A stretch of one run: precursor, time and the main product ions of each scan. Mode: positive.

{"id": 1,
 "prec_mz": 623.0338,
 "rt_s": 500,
 "mz": [226.9487, 269.9280, 291.9350, 331.9416, 349.9672, 351.9617, 352.9499, 354.9314, 371.9629, 393.9577, 395.9666, 413.9806, 415.9775, 455.9778, 475.9904, 477.9812, 539.8645, 540.0076, 540.8927, 558.0143, 559.0097, 623.0326],
 "height": [139, 92, 108, 112, 105, 82, 118, 92, 81, 189, 94, 209, 155, 297, 150, 467, 73, 893, 77, 340, 81, 999]}

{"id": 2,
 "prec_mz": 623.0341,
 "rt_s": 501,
 "mz": [200.9508, 226.9520, 245.9345, 246.9189, 289.9442, 290.9317, 329.9557, 331.9479, 351.9593, 393.9214, 393.9745, 413.9733, 415.9697, 455.9918, 457.9676, 475.9849, 477.9821, 539.9046, 540.0065, 541.0134, 558.0167, 623.0303],
 "height": [71, 168, 67, 84, 70, 77, 74, 102, 165, 74, 257, 264, 145, 293, 110, 248, 399, 124, 976, 146, 351, 999]}

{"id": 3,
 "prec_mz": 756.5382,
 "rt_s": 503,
 "mz": [146.9800, 158.9671, 184.0709, 206.8960, 216.9139, 226.9507, 239.2242, 299.1183, 452.2620, 454.2590, 454.3005, 524.7324, 551.4870, 570.5237, 571.5355, 572.5405, 573.4797, 694.5184, 695.4974, 696.5334, 698.4931, 753.5590],
 "height": [272, 73, 999, 38, 70, 122, 55, 37, 53, 40, 43, 39, 66, 71, 49, 45, 61, 117, 43, 50, 47, 65]}

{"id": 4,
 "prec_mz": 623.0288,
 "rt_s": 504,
 "mz": [125.9866, 226.9501, 287.9445, 288.9264, 289.9317, 329.9517, 331.9499, 333.9436, 351.9674, 373.9648, 393.9713, 395.9661, 413.9742, 415.9688, 455.9890, 457.9886, 475.9956, 477.9928, 540.0020, 541.0137, 558.0150, 623.0316],
 "height": [78, 106, 77, 102, 98, 112, 138, 81, 140, 133, 199, 90, 276, 206, 390, 102, 277, 594, 999, 139, 339, 832]}

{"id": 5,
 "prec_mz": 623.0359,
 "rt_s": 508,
 "mz": [125.9880, 158.9644, 226.9542, 287.9480, 289.9380, 311.9500, 331.9494, 351.9567, 371.9648, 393.9669, 395.9707, 413.9722, 415.9727, 433.9891, 455.9878, 475.9944, 477.9807, 478.9881, 540.0089, 541.0200, 558.0156, 623.0309],
 "height": [81, 111, 193, 74, 178, 86, 214, 147, 102, 255, 71, 176, 145, 73, 254, 215, 295, 92, 999, 159, 330, 998]}

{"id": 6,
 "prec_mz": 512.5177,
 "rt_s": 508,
 "mz": [135.0052, 146.0846, 172.9791, 174.9347, 184.8867, 189.1094, 283.2789, 509.3232, 510.3252, 512.5179],
 "height": [82, 43, 41, 41, 78, 47, 55, 42, 81, 999]}

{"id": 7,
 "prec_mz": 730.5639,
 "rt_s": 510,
 "mz": [184.0725, 185.0677, 200.9521, 209.1281, 211.1489, 213.1344, 213.1681, 223.1484, 227.1394, 227.1780, 252.8690, 319.2417, 320.2499, 327.2220, 337.2461, 338.2486, 388.8539, 412.2780, 413.2853, 414.3029, 430.2988, 452.2786],
 "height": [999, 30, 81, 117, 36, 33, 53, 30, 163, 32, 48, 83, 46, 33, 312, 70, 40, 420, 79, 34, 39, 60]}

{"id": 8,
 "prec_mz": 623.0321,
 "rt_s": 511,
 "mz": [216.9233, 226.9542, 289.9465, 292.9212, 331.9546, 332.9253, 351.9547, 393.9101, 393.9688, 395.9699, 411.9842, 413.9771, 415.9738, 455.9835, 457.9798, 475.9916, 477.9889, 478.9812, 540.0069, 540.9897, 558.0206, 623.0244],
 "height": [161, 167, 134, 213, 277, 116, 266, 144, 279, 112, 116, 310, 134, 173, 162, 507, 488, 111, 999, 157, 342, 820]}

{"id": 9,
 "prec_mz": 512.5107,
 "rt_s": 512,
 "mz": [121.0990, 184.8840, 256.2485, 283.2409, 284.2631, 512.5166],
 "height": [43, 59, 41, 44, 54, 999]}

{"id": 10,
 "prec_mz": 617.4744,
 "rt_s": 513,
 "mz": [135.0055, 161.0960, 162.0581, 179.0635, 195.1000, 200.8968, 216.9138, 216.9326, 221.1148, 226.9540, 238.9706, 277.1399, 317.1998, 331.9446, 335.2123, 336.2259, 339.1847, 361.2099, 539.9986, 557.9933, 615.4615, 617.4751],
 "height": [96, 50, 63, 51, 88, 45, 51, 48, 56, 78, 45, 41, 92, 62, 267, 80, 53, 43, 111, 120, 119, 999]}

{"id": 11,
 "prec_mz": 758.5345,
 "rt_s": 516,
 "mz": [146.9821, 158.9591, 184.0722, 185.0754, 216.9221, 226.9334, 379.2487, 436.2694, 437.2782, 454.1619, 454.2894, 455.2978, 456.2997, 551.5040, 573.4757, 683.4894, 697.4431, 758.5312],
 "height": [101, 38, 407, 34, 36, 24, 22, 45, 21, 34, 999, 291, 59, 26, 20, 23, 24, 654]}

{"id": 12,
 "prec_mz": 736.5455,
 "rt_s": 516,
 "mz": [135.0038, 135.1170, 158.0815, 175.1528, 184.0721, 185.0776, 189.1636, 200.9488, 201.1608, 203.1767, 215.1774, 216.1835, 226.9526, 252.1663, 292.1818, 294.2079, 321.2599, 339.2618, 340.2660, 414.2299, 414.2979, 415.3002],
 "height": [35, 33, 83, 35, 999, 52, 47, 46, 195, 53, 74, 35, 72, 40, 48, 34, 51, 205, 43, 37, 441, 115]}

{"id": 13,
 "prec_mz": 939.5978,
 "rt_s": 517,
 "mz": [158.9676, 200.9558, 216.9227, 219.1813, 226.9498, 270.9739, 326.9040, 336.9252, 394.8832, 589.8652, 661.4000, 662.3719, 663.4175, 937.5640, 939.5995],
 "height": [8, 9, 10, 6, 17, 7, 5, 7, 5, 5, 12, 5, 5, 26, 999]}

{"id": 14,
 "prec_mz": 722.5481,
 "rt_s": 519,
 "mz": [134.9973, 174.9518, 184.0736, 200.9538, 226.9525, 242.9364, 243.9482, 244.9714, 245.9948, 252.8829, 270.9587, 310.9189, 336.9107, 378.9047, 387.2780, 543.5049, 722.5533],
 "height": [147, 106, 377, 243, 173, 68, 70, 102, 59, 125, 59, 81, 65, 68, 56, 84, 999]}

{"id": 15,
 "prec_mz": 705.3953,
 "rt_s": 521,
 "mz": [158.9433, 158.9650, 174.9539, 184.0712, 184.8888, 185.0815, 200.9524, 216.9274, 226.9525, 229.0653, 232.9088, 294.8688, 362.9208, 365.1611, 399.2157, 417.1724, 417.2257, 418.2400, 454.2648, 531.4417, 565.2416, 705.3889],
 "height": [70, 194, 60, 435, 80, 73, 320, 66, 664, 60, 86, 65, 95, 71, 64, 62, 266, 209, 94, 60, 211, 999]}

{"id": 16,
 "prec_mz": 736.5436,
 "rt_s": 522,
 "mz": [158.9630, 184.0326, 184.0725, 185.0738, 200.9482, 226.9481, 270.9931, 306.2000, 326.8925, 336.9308, 362.9217, 414.3088, 415.3145, 454.2897, 455.2953, 734.3416, 734.5311, 736.5354],
 "height": [42, 28, 611, 99, 79, 86, 26, 22, 31, 29, 21, 28, 23, 269, 113, 30, 999, 144]}

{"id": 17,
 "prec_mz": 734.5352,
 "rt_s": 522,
 "mz": [184.0206, 184.0737, 185.0775, 200.9510, 226.9508, 336.9219, 379.2422, 436.2816, 454.2897, 455.2259, 455.2955, 456.2998, 659.5078, 734.5334],
 "height": [31, 545, 59, 52, 44, 21, 30, 80, 999, 42, 312, 48, 28, 860]}

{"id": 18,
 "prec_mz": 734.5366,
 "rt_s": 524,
 "mz": [135.0030, 158.9626, 184.0231, 184.0719, 185.0785, 200.9550, 226.9523, 379.2504, 436.2795, 454.2233, 454.2912, 455.2207, 455.3013, 456.2983, 659.5048, 734.5275],
 "height": [30, 68, 29, 999, 57, 139, 54, 21, 50, 75, 591, 31, 106, 49, 22, 419]}

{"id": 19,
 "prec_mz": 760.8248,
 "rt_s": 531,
 "mz": [146.9758, 158.9674, 184.0301, 184.0722, 185.0771, 189.1696, 200.9529, 216.9215, 218.9216, 218.9565, 226.8804, 226.9487, 284.8934, 286.9603, 336.9285, 354.9072, 420.8761, 454.2236, 454.2920, 455.2897, 490.9308, 758.5428],
 "height": [49, 72, 98, 999, 76, 39, 50, 223, 65, 48, 66, 495, 38, 40, 63, 39, 55, 41, 135, 47, 42, 37]}

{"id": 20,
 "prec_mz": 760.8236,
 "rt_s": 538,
 "mz": [134.9995, 146.9730, 158.9626, 184.0736, 185.0678, 200.9552, 216.9217, 218.9215, 223.0694, 226.8744, 226.9534, 240.9717, 244.9852, 270.9562, 284.9145, 299.0685, 312.0366, 352.8979, 353.8702, 362.8414, 362.9338, 420.8855],
 "height": [62, 55, 147, 999, 100, 239, 396, 183, 51, 53, 881, 51, 57, 52, 71, 53, 55, 127, 50, 58, 50, 59]}

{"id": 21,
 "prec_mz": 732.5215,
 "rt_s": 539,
 "mz": [132.9838, 134.9975, 158.9609, 184.0721, 185.0779, 190.9213, 200.9460, 226.9489, 270.9816, 336.9177, 414.2851, 415.3070, 436.2639, 436.2912, 454.1838, 454.2915, 455.2532, 455.3093, 464.7439, 476.2693, 477.1297, 477.2768],
 "height": [49, 39, 50, 999, 66, 59, 200, 341, 53, 69, 46, 53, 38, 42, 75, 841, 52, 44, 46, 382, 43, 196]}

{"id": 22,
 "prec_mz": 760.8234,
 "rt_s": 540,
 "mz": [125.0022, 135.0035, 146.9785, 158.9640, 184.0725, 185.0833, 200.9495, 216.9247, 218.9218, 226.9505, 227.9645, 284.9028, 286.9685, 336.9101, 352.9009, 354.8924, 476.2715, 477.2688, 478.2854, 479.2673, 758.4062, 758.5300],
 "height": [37, 71, 81, 99, 407, 87, 132, 186, 114, 432, 35, 39, 39, 41, 130, 36, 999, 175, 37, 43, 35, 519]}

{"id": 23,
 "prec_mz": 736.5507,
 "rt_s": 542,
 "mz": [134.9805, 135.0034, 158.9629, 184.0699, 185.0720, 200.9491, 226.9496, 258.9139, 270.9662, 326.9035, 336.9268, 362.9132, 379.2509, 394.8910, 436.2861, 454.1559, 454.2928, 455.2974, 456.2917, 477.2688, 734.5306, 736.5493],
 "height": [23, 60, 86, 302, 29, 127, 163, 29, 29, 33, 49, 23, 38, 38, 75, 48, 999, 360, 81, 40, 29, 821]}

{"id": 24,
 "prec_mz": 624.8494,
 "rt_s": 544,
 "mz": [158.9636, 200.9487, 216.9210, 218.9303, 226.9507, 310.9959, 311.2931, 351.9707, 413.9579, 415.9703, 455.9860, 475.9700, 476.0045, 477.9871, 478.9709, 540.0175, 540.9987, 558.0079, 621.8876, 622.0278, 622.9590, 623.0318],
 "height": [60, 66, 130, 29, 156, 35, 28, 28, 37, 36, 52, 32, 48, 64, 35, 168, 39, 72, 36, 999, 31, 216]}

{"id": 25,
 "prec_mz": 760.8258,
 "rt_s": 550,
 "mz": [148.9435, 158.9602, 184.0740, 185.0848, 200.9534, 216.9196, 217.0255, 226.9493, 291.9088, 294.9289, 328.9176, 336.9214, 343.2124, 352.8500, 352.9056, 354.8895, 362.9232, 420.8775, 420.9167, 474.2368, 514.8796],
 "height": [37, 47, 325, 52, 275, 335, 37, 999, 38, 49, 52, 39, 35, 37, 149, 40, 46, 48, 42, 41, 34]}

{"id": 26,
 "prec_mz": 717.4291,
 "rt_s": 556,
 "mz": [151.1097, 158.9648, 200.9581, 216.9894, 226.9520, 243.9416, 244.9759, 244.9990, 312.0434, 336.9369, 378.8940, 441.1780, 441.2140, 442.2314, 497.1793, 497.2760, 498.1799, 498.2726, 499.2911, 536.4029, 538.3394, 717.4278],
 "height": [49, 48, 126, 49, 125, 84, 51, 48, 51, 58, 73, 52, 148, 52, 165, 999, 104, 328, 75, 46, 46, 99]}

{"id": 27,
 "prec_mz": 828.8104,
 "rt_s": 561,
 "mz": [158.9633, 160.0346, 184.0755, 200.9473, 216.9215, 218.9193, 226.8930, 226.9503, 227.9452, 270.9734, 294.9418, 325.2004, 352.8993, 354.8698, 362.9274, 370.8683, 419.0274, 420.8770, 456.7899, 488.8695, 494.2790, 546.8687],
 "height": [115, 51, 71, 145, 374, 135, 57, 999, 54, 94, 109, 45, 162, 46, 123, 48, 58, 110, 47, 97, 56, 47]}

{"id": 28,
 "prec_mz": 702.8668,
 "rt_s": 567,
 "mz": [134.9758, 158.9608, 159.0074, 191.0269, 200.9497, 216.9125, 224.8753, 226.9512, 244.9689, 268.9345, 294.9197, 296.8997, 299.1315, 300.9795, 356.0757, 362.9259, 430.9152],
 "height": [33, 215, 34, 27, 34, 40, 30, 999, 47, 26, 34, 29, 27, 30, 30, 104, 41]}

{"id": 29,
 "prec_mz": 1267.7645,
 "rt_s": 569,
 "mz": [167.0558, 1197.7146, 1199.5171, 1199.6361, 1199.7814, 1200.6158, 1200.7845, 1201.6118, 1201.7861, 1202.7931, 1202.8601, 1203.7648],
 "height": [52, 68, 50, 156, 999, 55, 992, 57, 365, 89, 49, 49]}

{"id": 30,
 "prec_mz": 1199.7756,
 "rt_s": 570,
 "mz": [132.9865, 219.1701, 226.9550, 430.9108, 448.9539, 498.9054, 722.4797, 1197.7358, 1199.7833],
 "height": [11, 14, 16, 13, 16, 14, 13, 41, 999]}

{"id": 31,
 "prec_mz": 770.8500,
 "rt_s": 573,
 "mz": [134.9984, 158.9617, 162.0489, 162.9755, 184.0681, 200.9510, 216.9237, 218.9184, 226.9491, 227.8715, 227.9641, 293.8678, 294.9326, 299.1350, 323.1967, 325.1718, 327.2338, 362.9111, 430.8919, 430.9224, 701.3616, 767.1387],
 "height": [68, 200, 40, 32, 32, 60, 62, 32, 999, 38, 78, 46, 176, 39, 53, 46, 42, 111, 74, 48, 31, 49]}

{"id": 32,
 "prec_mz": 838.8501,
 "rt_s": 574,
 "mz": [134.9951, 158.9662, 190.9327, 216.9157, 226.9507, 227.9571, 228.9456, 270.9703, 294.8919, 294.9359, 323.1866, 330.9168, 336.9236, 352.9018, 362.9213, 430.9109, 432.9065, 498.8816, 498.9261, 566.9067, 634.8787, 709.5138],
 "height": [54, 124, 48, 92, 999, 77, 55, 97, 37, 191, 51, 36, 55, 76, 271, 202, 37, 41, 48, 41, 38, 41]}

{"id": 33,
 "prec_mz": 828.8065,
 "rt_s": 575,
 "mz": [158.9462, 158.9629, 175.0234, 200.9572, 216.9234, 218.9227, 226.9055, 226.9518, 284.8961, 284.9873, 294.9197, 349.2246, 352.8890, 354.8679, 354.9016, 362.9266, 390.6773, 418.9756, 420.8706, 422.8845, 430.9207, 431.9153],
 "height": [54, 124, 59, 75, 325, 98, 77, 999, 51, 67, 114, 88, 287, 58, 86, 147, 53, 53, 86, 63, 67, 65]}

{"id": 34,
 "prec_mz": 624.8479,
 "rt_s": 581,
 "mz": [158.9641, 184.8961, 200.9590, 208.8925, 216.9235, 218.9221, 226.9494, 227.9538, 245.9402, 351.9513, 352.9111, 393.9720, 413.9783, 415.9586, 477.9607, 540.0027, 541.0057, 558.0085, 621.9415, 622.0256, 622.9501, 623.0300],
 "height": [153, 53, 77, 39, 317, 103, 558, 42, 44, 35, 52, 50, 50, 36, 105, 137, 36, 48, 98, 999, 60, 156]}

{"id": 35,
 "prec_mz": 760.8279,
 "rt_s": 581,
 "mz": [132.9820, 135.0033, 158.9593, 184.0762, 200.9537, 203.0689, 216.8871, 216.9194, 217.9257, 218.9224, 226.9510, 284.9074, 294.9395, 323.2079, 352.8890, 354.8932, 362.9209, 420.8259, 420.8906, 430.8971, 430.9281, 476.2755],
 "height": [46, 52, 254, 57, 177, 52, 100, 666, 47, 217, 999, 78, 71, 45, 182, 48, 66, 43, 221, 50, 71, 40]}

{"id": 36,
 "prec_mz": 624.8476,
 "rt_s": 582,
 "mz": [135.0012, 158.9163, 158.9633, 159.9710, 200.9491, 216.9233, 218.9180, 226.9472, 414.8860, 475.9905, 477.9468, 477.9970, 494.2841, 539.9618, 540.0059, 553.4426, 558.0102, 621.8884, 621.9299, 622.0324, 622.9684, 623.0262],
 "height": [49, 51, 266, 42, 117, 350, 126, 614, 41, 62, 45, 82, 41, 94, 130, 41, 61, 53, 100, 999, 87, 169]}

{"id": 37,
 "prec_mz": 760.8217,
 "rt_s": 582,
 "mz": [152.0736, 158.9576, 175.0329, 184.0685, 200.9367, 200.9545, 216.9226, 217.9263, 218.9187, 226.8834, 226.9508, 227.9556, 229.9101, 265.2723, 294.9337, 310.9261, 336.9263, 349.1507, 352.8918, 354.8950, 362.9224, 420.8806],
 "height": [29, 145, 34, 58, 79, 86, 421, 35, 98, 53, 999, 48, 32, 36, 38, 30, 49, 33, 187, 63, 49, 107]}

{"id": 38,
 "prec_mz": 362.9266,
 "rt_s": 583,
 "mz": [158.9648, 161.0752, 162.0344, 226.9296, 226.9488, 360.3655, 361.1071, 361.1488],
 "height": [999, 55, 68, 108, 106, 77, 71, 139]}

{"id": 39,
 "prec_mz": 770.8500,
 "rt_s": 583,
 "mz": [158.9627, 160.0328, 184.0787, 192.9140, 200.9495, 216.9205, 226.9507, 227.9552, 228.9584, 294.9063, 294.9349, 298.0227, 307.0066, 328.8899, 362.9275, 368.9301, 380.8786, 430.9134],
 "height": [208, 21, 32, 21, 42, 33, 999, 37, 52, 24, 83, 41, 20, 21, 166, 21, 22, 115]}

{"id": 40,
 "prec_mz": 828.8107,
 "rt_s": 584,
 "mz": [158.9647, 184.0779, 200.9533, 216.9230, 218.9210, 226.9518, 227.9471, 270.9753, 284.9120, 288.1569, 294.9287, 311.1426, 336.9223, 344.8731, 352.8987, 354.8904, 362.9212, 420.8572, 420.8916, 422.8780, 430.8985, 556.8755],
 "height": [133, 33, 80, 306, 56, 999, 33, 54, 62, 41, 49, 27, 34, 33, 181, 85, 96, 42, 93, 41, 49, 28]}

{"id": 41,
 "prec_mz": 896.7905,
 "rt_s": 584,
 "mz": [158.9633, 200.9384, 200.9572, 216.9209, 218.9221, 226.9505, 270.9627, 284.9091, 286.9087, 294.9395, 336.9279, 352.8853, 354.9005, 362.8871, 362.9228, 420.8881, 422.8474, 422.9067, 430.8787, 430.9223, 488.8722, 556.8632],
 "height": [279, 68, 116, 336, 120, 999, 75, 59, 54, 215, 66, 129, 143, 53, 209, 123, 109, 79, 54, 153, 194, 84]}

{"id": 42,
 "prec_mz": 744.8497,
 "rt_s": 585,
 "mz": [135.0019, 158.9633, 162.0545, 190.9171, 200.8928, 200.9529, 201.9552, 216.9191, 218.9225, 224.8619, 226.9517, 243.9500, 268.9418, 270.9803, 294.9303, 336.9238, 404.9108, 489.8035],
 "height": [152, 226, 78, 50, 48, 999, 56, 157, 81, 52, 270, 67, 72, 273, 53, 239, 105, 50]}

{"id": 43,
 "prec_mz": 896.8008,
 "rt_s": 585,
 "mz": [158.9654, 162.0543, 200.9518, 216.9228, 218.9186, 226.9098, 226.9510, 227.9330, 270.9723, 294.9361, 336.9237, 352.8722, 352.9012, 354.8974, 362.9312, 416.9786, 420.8787, 422.8732, 430.9126, 488.8582, 498.8877, 556.8919],
 "height": [104, 93, 196, 475, 200, 143, 999, 80, 99, 157, 100, 127, 339, 243, 196, 84, 212, 80, 182, 155, 141, 93]}

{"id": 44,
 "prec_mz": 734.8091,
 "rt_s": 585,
 "mz": [134.9984, 158.9605, 176.0657, 184.0746, 190.9228, 200.8745, 200.9498, 216.9233, 218.9195, 226.9515, 258.8953, 270.9762, 294.9397, 325.2125, 327.2297, 336.9311, 362.9187, 394.8784, 430.8983, 450.2892, 556.9037, 602.5709],
 "height": [124, 354, 43, 114, 51, 50, 267, 82, 43, 999, 42, 122, 118, 44, 57, 65, 100, 47, 42, 54, 44, 52]}

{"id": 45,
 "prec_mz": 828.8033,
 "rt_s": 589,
 "mz": [134.9980, 158.9589, 165.1106, 166.0885, 190.9075, 200.9510, 216.9198, 218.9007, 226.9496, 227.9566, 270.9705, 294.9254, 298.0131, 320.8710, 352.8907, 362.9239, 420.8640, 420.8960, 422.8605, 422.8899, 498.9033, 559.5085],
 "height": [48, 98, 92, 53, 48, 105, 365, 51, 999, 98, 75, 85, 53, 62, 151, 155, 70, 135, 75, 48, 51, 92]}

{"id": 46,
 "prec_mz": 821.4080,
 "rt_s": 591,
 "mz": [158.9616, 216.9214, 226.9494, 352.8802, 685.4317, 686.3103, 686.4408, 687.4374],
 "height": [32, 28, 41, 28, 999, 34, 379, 108]}

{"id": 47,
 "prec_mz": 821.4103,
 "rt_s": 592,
 "mz": [157.0701, 158.9619, 200.9550, 216.9214, 226.9485, 242.9377, 270.9725, 294.9405, 352.9005, 420.8841, 685.2942, 685.4314, 686.4352, 687.4329],
 "height": [25, 25, 32, 98, 87, 24, 23, 31, 21, 27, 55, 999, 489, 122]}

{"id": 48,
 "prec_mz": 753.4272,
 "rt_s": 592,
 "mz": [146.9655, 148.0323, 158.9478, 158.9665, 200.9461, 216.9199, 226.9465, 367.3000, 488.8789, 495.2676, 607.3622, 608.3903, 685.2039, 685.2715, 685.4365, 686.2186, 686.3535, 686.4402, 687.4085, 687.4430, 688.4485, 726.3970],
 "height": [33, 41, 46, 78, 37, 215, 123, 33, 36, 39, 38, 32, 38, 58, 999, 38, 71, 354, 76, 69, 75, 32]}

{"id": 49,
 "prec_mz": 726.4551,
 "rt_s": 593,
 "mz": [685.4323, 686.4349, 687.4398],
 "height": [999, 422, 106]}

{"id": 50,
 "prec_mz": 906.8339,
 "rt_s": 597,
 "mz": [134.9973, 158.9641, 187.0044, 200.9390, 216.9208, 226.8989, 226.9502, 227.9507, 294.9412, 296.9896, 298.0214, 312.0011, 312.0420, 336.9302, 362.9262, 363.9370, 429.1607, 430.9209, 498.9099, 566.8834, 685.4591, 702.8749],
 "height": [39, 148, 23, 38, 39, 49, 999, 43, 56, 24, 32, 25, 23, 52, 388, 26, 25, 174, 53, 30, 23, 26]}

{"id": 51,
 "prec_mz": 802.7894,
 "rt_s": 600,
 "mz": [134.9998, 158.9638, 184.0729, 190.0482, 200.9390, 216.9229, 226.9488, 255.9790, 258.9009, 260.9483, 264.2555, 270.9444, 270.9797, 294.9314, 310.8942, 325.2127, 352.8911, 362.8458, 362.9219, 394.8954, 396.1079, 430.9140],
 "height": [49, 226, 46, 50, 136, 75, 999, 57, 41, 114, 55, 41, 194, 54, 45, 59, 43, 48, 112, 50, 41, 89]}

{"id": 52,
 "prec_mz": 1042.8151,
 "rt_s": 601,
 "mz": [135.0029, 158.9628, 200.9525, 216.9278, 226.9527, 228.9572, 256.9693, 270.9761, 294.9382, 352.9004, 362.9215, 363.9336, 430.9188, 431.9157, 432.9175, 462.8784, 498.8504, 498.9139, 510.2682, 566.8723, 567.9596, 634.8643],
 "height": [52, 102, 100, 72, 999, 61, 48, 69, 106, 51, 357, 91, 660, 59, 56, 47, 60, 222, 54, 191, 48, 114]}

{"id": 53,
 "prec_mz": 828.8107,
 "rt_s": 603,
 "mz": [158.9639, 176.0711, 200.9530, 216.9238, 218.9195, 226.8854, 226.9497, 227.9609, 252.2529, 252.2718, 264.2596, 270.9776, 286.9163, 352.8790, 354.8976, 362.9290, 420.8613, 420.8991, 430.9116, 446.9351, 556.8553, 632.8982],
 "height": [135, 95, 71, 455, 215, 71, 999, 62, 79, 78, 93, 92, 61, 263, 76, 175, 160, 109, 149, 62, 87, 62]}

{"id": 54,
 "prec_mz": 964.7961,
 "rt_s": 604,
 "mz": [158.9693, 216.9244, 226.9034, 226.9519, 270.9701, 294.9365, 298.0111, 329.2135, 336.9194, 352.8891, 362.9187, 420.8172, 420.8809, 422.8849, 430.9204, 472.9163, 488.8477, 488.8912, 490.8595, 494.2854, 556.8563, 558.8828],
 "height": [154, 409, 72, 999, 84, 115, 88, 66, 67, 230, 189, 69, 184, 171, 175, 83, 108, 112, 95, 69, 68, 76]}

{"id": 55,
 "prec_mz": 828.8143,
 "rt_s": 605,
 "mz": [134.9998, 158.9636, 200.9463, 216.9203, 218.9164, 226.9505, 227.9611, 264.2685, 270.9684, 284.9123, 288.1458, 294.9385, 295.9326, 352.8957, 354.8771, 362.9128, 420.8854, 422.8749, 488.7646, 553.4788, 556.8718, 824.6498],
 "height": [42, 173, 78, 382, 62, 999, 73, 51, 69, 74, 37, 85, 51, 245, 39, 84, 180, 73, 45, 40, 64, 37]}

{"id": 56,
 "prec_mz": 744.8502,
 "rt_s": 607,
 "mz": [135.0009, 158.9591, 200.9532, 202.9362, 216.9108, 218.8894, 226.9503, 270.0054, 270.9713, 294.9272, 308.9554, 323.1440, 336.8819, 336.9230, 362.9922, 378.9253, 404.9159, 405.9911, 510.2800, 546.7523, 704.0646, 741.5515],
 "height": [105, 83, 999, 52, 53, 61, 210, 53, 526, 70, 56, 51, 61, 406, 63, 61, 134, 52, 51, 51, 57, 61]}

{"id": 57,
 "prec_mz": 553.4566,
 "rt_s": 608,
 "mz": [158.9601, 216.9226, 217.0721, 226.9115, 226.9486, 281.0027, 296.3281, 298.3372, 299.3525, 494.2840, 550.4968, 550.5297, 550.6287, 551.5683, 551.6274, 553.4586],
 "height": [61, 149, 35, 37, 170, 48, 150, 96, 41, 56, 96, 86, 999, 139, 664, 519]}

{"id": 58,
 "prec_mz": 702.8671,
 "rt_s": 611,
 "mz": [158.9629, 160.9657, 200.9514, 226.9514, 227.9521, 294.9351, 362.9304, 430.9094],
 "height": [264, 25, 27, 999, 42, 35, 115, 26]}

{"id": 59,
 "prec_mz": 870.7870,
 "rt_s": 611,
 "mz": [158.9648, 200.9562, 216.9145, 226.9518, 227.9525, 256.9622, 270.9816, 294.9082, 294.9462, 328.9049, 336.9160, 352.8802, 362.9262, 392.8773, 394.8791, 430.9093, 464.9055, 466.9048, 498.9017, 530.8480, 596.8682, 806.6751],
 "height": [138, 102, 62, 999, 66, 49, 175, 97, 70, 54, 62, 48, 136, 57, 102, 204, 47, 49, 51, 59, 49, 59]}

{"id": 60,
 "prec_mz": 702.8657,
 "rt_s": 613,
 "mz": [158.9642, 226.9503, 227.9563, 294.9391, 362.9230],
 "height": [278, 999, 49, 65, 110]}

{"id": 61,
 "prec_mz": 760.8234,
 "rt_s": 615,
 "mz": [158.9601, 161.0155, 184.0688, 200.9562, 216.9185, 218.9179, 226.9160, 226.9507, 227.9478, 270.9669, 284.8933, 284.9164, 294.9449, 336.9351, 352.8938, 354.8629, 354.9010, 362.8733, 362.9255, 420.8737, 498.9009, 698.4894],
 "height": [327, 38, 46, 175, 444, 195, 113, 999, 75, 38, 35, 44, 36, 59, 216, 37, 75, 53, 71, 57, 40, 42]}

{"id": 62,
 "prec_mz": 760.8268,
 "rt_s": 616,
 "mz": [135.0032, 158.9094, 158.9626, 184.0695, 200.9465, 216.9222, 218.9101, 226.8778, 226.9470, 228.9587, 260.9397, 270.9828, 284.9117, 294.9361, 312.0016, 320.9322, 336.9232, 352.8971, 362.9255, 420.8074, 420.8844, 430.9186],
 "height": [71, 38, 338, 79, 176, 584, 125, 39, 999, 39, 38, 38, 49, 65, 37, 37, 55, 162, 106, 46, 169, 42]}

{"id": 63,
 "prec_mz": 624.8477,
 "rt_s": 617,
 "mz": [158.9638, 176.0640, 200.9474, 216.9201, 218.9291, 226.9496, 248.9829, 329.9570, 352.8939, 393.9455, 393.9876, 413.9491, 455.9810, 475.9797, 477.9918, 539.9390, 540.0035, 558.0162, 559.0012, 621.8747, 622.0336, 623.0132],
 "height": [577, 61, 64, 398, 94, 799, 62, 121, 74, 73, 61, 53, 49, 57, 77, 135, 213, 112, 55, 59, 999, 292]}

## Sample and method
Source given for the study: animalia
Instrument: maXis
Preparation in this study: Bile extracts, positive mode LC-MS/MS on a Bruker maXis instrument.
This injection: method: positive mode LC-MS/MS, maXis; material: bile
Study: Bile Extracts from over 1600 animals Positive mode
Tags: Bile Acids, Animals, Bile Salts
Repository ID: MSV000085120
